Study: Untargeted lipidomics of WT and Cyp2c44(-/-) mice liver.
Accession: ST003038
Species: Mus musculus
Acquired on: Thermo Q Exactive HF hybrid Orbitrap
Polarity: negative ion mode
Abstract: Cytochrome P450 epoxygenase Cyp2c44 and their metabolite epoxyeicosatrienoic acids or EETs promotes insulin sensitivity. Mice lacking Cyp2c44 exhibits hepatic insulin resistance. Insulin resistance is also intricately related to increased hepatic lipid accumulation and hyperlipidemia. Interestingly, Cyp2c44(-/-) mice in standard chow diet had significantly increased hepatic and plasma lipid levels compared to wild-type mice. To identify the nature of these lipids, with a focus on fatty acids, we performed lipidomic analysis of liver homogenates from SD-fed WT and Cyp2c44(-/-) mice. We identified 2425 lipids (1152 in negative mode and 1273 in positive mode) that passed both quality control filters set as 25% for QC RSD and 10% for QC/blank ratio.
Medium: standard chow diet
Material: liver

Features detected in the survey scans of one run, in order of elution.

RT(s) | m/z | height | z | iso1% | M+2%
500 | 549.526 | 5.8e5 | 1 | 50 | -
500 | 212.892 | 4.9e5 | - | - | -
500 | 212.898 | 3.3e5 | - | - | -
500 | 1551.063 | 1.4e5 | 1 | 91 | 71
501 | 771.519 | 1.7e6 | 1 | 56 | -
501 | 602.482 | 1.5e6 | 1 | 36 | -
501 | 902.592 | 1.4e6 | 1 | 54 | 22
501 | 770.514 | 9.4e5 | - | - | -
501 | 838.562 | 9.1e5 | 1 | 55 | -
501 | 918.548 | 6.5e5 | 1 | 48 | -
501 | 758.499 | 6.0e5 | 1 | 46 | -
501 | 579.536 | 5.3e5 | 1 | 43 | -
501 | 719.465 | 3.6e5 | 1 | 49 | -
501 | 824.546 | 3.0e5 | - | - | -
501 | 1594.101 | 3.0e5 | 1 | 105 | 105
501 | 607.567 | 2.3e5 | - | - | -
501 | 439.416 | 2.0e5 | - | - | -
501 | 798.534 | 1.6e5 | - | - | -
501 | 1577.079 | 1.3e5 | - | - | -
502 | 750.508 | 1.2e6 | - | - | -
502 | 866.582 | 7.8e5 | - | - | -
502 | 840.575 | 5.9e5 | 1 | 35 | -
502 | 810.567 | 4.5e5 | - | - | -
502 | 677.608 | 3.8e5 | 1 | 46 | -
502 | 920.561 | 3.6e5 | 1 | 42 | -
502 | 852.668 | 2.7e5 | - | - | -
502 | 744.498 | 2.5e5 | - | - | -
502 | 924.561 | 2.4e5 | - | - | -
502 | 619.567 | 2.3e5 | - | - | -
502 | 852.649 | 2.1e5 | - | - | -
502 | 621.582 | 1.8e5 | - | - | -
502 | 1590.080 | 1.3e5 | - | - | -
503 | 894.547 | 5.8e5 | 1 | 55 | -
503 | 897.550 | 1.9e5 | 1 | 49 | -
503 | 213.395 | 1.8e5 | - | - | -
503 | 563.541 | 1.5e5 | - | - | -
503 | 853.036 | 1.3e5 | - | - | -
503 | 213.402 | 1.1e5 | - | - | -
504 | 206.641 | 9.0e5 | - | - | -
504 | 206.647 | 5.9e5 | - | - | -
504 | 820.690 | 5.0e5 | - | - | -
504 | 206.892 | 4.5e5 | - | - | -
504 | 206.898 | 3.0e5 | - | - | -
504 | 766.534 | 2.4e5 | - | - | -
506 | 1570.087 | 1.4e6 | 1 | 104 | 56
506 | 723.497 | 9.5e5 | 1 | 46 | -
506 | 818.535 | 7.3e5 | 1 | 43 | -
506 | 750.534 | 6.1e5 | 1 | 40 | -
506 | 749.515 | 2.9e5 | - | - | -
507 | 1526.023 | 1.4e6 | 1 | 107 | -
507 | 740.547 | 1.1e6 | 1 | 42 | -
507 | 1552.038 | 1.0e6 | 1 | 91 | 47
507 | 1584.122 | 9.0e5 | 1 | 112 | -
507 | 1494.056 | 6.0e5 | 1 | 85 | -
507 | 822.562 | 3.7e5 | - | - | -
507 | 860.581 | 2.9e5 | - | - | -
507 | 832.550 | 2.9e5 | - | - | -
507 | 763.430 | 2.2e5 | - | - | -
507 | 763.575 | 2.1e5 | - | - | -
507 | 1534.105 | 2.1e5 | - | - | -
507 | 762.883 | 1.4e5 | - | - | -
507 | 876.501 | 1.2e5 | - | - | -
507 | 732.497 | 1.1e5 | - | - | -
507 | 649.614 | 1.1e5 | - | - | -
508 | 848.544 | 5.0e5 | - | - | -
508 | 870.549 | 2.7e5 | - | - | -
508 | 767.766 | 2.2e5 | - | - | -
508 | 770.534 | 1.3e5 | - | - | -
508 | 762.106 | 1.3e5 | 2 | 129 | -
508 | 862.595 | 1.3e5 | 1 | 47 | -
509 | 200.641 | 6.3e5 | 2 | 13 | -
509 | 200.647 | 4.1e5 | 2 | 15 | -
509 | 796.550 | 3.6e5 | - | - | -
509 | 792.533 | 3.2e5 | 1 | 40 | -
509 | 200.892 | 3.1e5 | - | - | -
509 | 200.898 | 2.0e5 | - | - | -
509 | 1465.077 | 1.7e5 | 1 | 84 | -
510 | 699.497 | 7.2e5 | 1 | 44 | -
510 | 580.494 | 5.5e5 | 1 | 40 | -
510 | 794.534 | 3.7e5 | 1 | 44 | -
510 | 725.513 | 1.9e5 | 1 | 74 | -
513 | 1528.036 | 1.0e6 | 1 | 80 | 88
513 | 221.388 | 8.4e5 | - | - | -
513 | 221.395 | 5.2e5 | - | - | -
513 | 814.541 | 4.7e5 | - | - | -
513 | 221.639 | 4.3e5 | - | - | -
513 | 721.503 | 4.0e5 | - | - | -
513 | 720.498 | 3.8e5 | - | - | -
513 | 1555.056 | 3.0e5 | - | - | -
513 | 221.646 | 2.7e5 | - | - | -
513 | 837.586 | 2.6e5 | - | - | -
513 | 1467.074 | 2.2e5 | 1 | 90 | -
514 | 1504.037 | 1.4e6 | 1 | 85 | 41
514 | 1523.085 | 1.3e6 | 1 | 55 | -
514 | 1496.071 | 6.6e5 | - | - | -
514 | 1498.080 | 3.4e5 | - | - | -
514 | 866.594 | 3.1e5 | - | - | -
514 | 207.145 | 1.8e5 | - | - | -
514 | 1535.087 | 1.7e5 | - | - | -
514 | 207.151 | 1.2e5 | - | - | -
